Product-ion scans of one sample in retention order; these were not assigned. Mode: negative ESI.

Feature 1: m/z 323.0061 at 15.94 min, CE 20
118.9634 24
178.9443 9
198.9988 100
209.0031 46
210.9971 73
218.9943 15
230.8397 9
242.9923 47
249.0599 38
262.9812 17
282.9998 76
283.0133 50
303.1794 46
319.9202 12

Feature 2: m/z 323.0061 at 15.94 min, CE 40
114.1480 42
126.0380 10
128.9826 86
162.9989 89
166.9867 41
178.9909 43
204.9903 81
232.2470 25
237.0074 55
239.9879 100
268.1680 10
272.9969 37
292.2384 20
292.7085 11

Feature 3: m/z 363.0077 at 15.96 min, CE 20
107.0123 46
168.9910 100
175.0092 30
176.8536 26
187.0576 25
219.0235 85
238.9930 86
246.9928 76
259.2550 36
266.9878 58
279.9801 78
302.9811 52
322.9927 26
342.9505 37

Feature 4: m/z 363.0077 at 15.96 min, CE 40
116.9968 100
120.9652 7
149.0023 53
152.9949 13
170.0717 7
190.9766 51
198.9811 60
227.2471 7
228.9858 47
258.1631 7
263.8529 10
309.6860 8
311.8066 7
316.9972 10

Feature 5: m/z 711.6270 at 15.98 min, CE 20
159.0700 53
202.1087 100
269.0212 43
303.0475 47
419.0103 40
436.9836 51
458.0251 48
483.0011 54
487.0146 59
525.0018 35
551.9942 59
567.0610 46
591.0300 59
613.0112 44

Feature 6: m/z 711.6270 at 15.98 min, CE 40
158.9878 38
206.0921 86
283.2646 76
342.9749 100
358.0064 38
369.0133 77
390.9973 46
418.0145 44
419.9843 67
420.0099 62
438.9969 58
450.9853 41
481.9929 75
537.4882 35

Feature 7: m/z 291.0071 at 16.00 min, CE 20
110.9818 26
115.1019 8
138.0522 6
143.1765 5
157.1162 6
166.9807 100
167.0071 10
178.0617 5
185.7894 6
221.9735 49
240.9955 93
247.8280 6
250.1706 6
278.3400 9

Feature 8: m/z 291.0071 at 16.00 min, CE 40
112.0136 17
113.9389 19
116.9923 85
119.0641 100
124.8620 16
130.0190 13
136.0906 20
148.0556 39
164.9901 67
165.9753 22
199.1333 13
204.0597 15
220.8761 17
239.1248 16

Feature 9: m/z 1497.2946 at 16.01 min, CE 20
691.0099 5
786.6314 11
787.6418 21
800.6593 5
844.6514 5
846.5967 4
846.6579 55
847.6602 100
848.6613 10
1190.6173 9
1324.0260 5
1373.0457 4
1437.0963 5
1479.1182 7

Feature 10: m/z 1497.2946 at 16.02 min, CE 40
169.1252 10
337.3098 7
338.3100 7
515.0127 11
599.0187 10
615.0109 7
746.0975 8
786.6363 100
787.5816 7
787.6425 74
846.6630 21
847.6701 8
1179.6884 6
1443.1738 11

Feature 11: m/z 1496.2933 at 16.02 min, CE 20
398.9693 5
644.3654 4
718.5750 4
786.6361 9
846.6572 100
847.6591 10

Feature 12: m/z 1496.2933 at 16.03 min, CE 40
311.2948 14
337.3116 20
445.4938 12
448.3246 7
452.9775 8
648.6396 8
786.6378 100
787.5788 6
787.6330 18
846.6623 33
847.6528 6
850.6931 5
1017.9117 6
1145.3979 7

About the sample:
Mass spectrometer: Agilent 6560 Ion Mobility
Run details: method: negative mode, DDA, reversed phase lipidomics; run type: pooled QC; material: Kidney; chromatography: Reversed phase; Thermo Hypersil GOLD aQ (100 x 2.1mm,1.9um)
Dataset: Hypertonic stress promotes intracellular lipid accumulation via glutamine anaplerosis
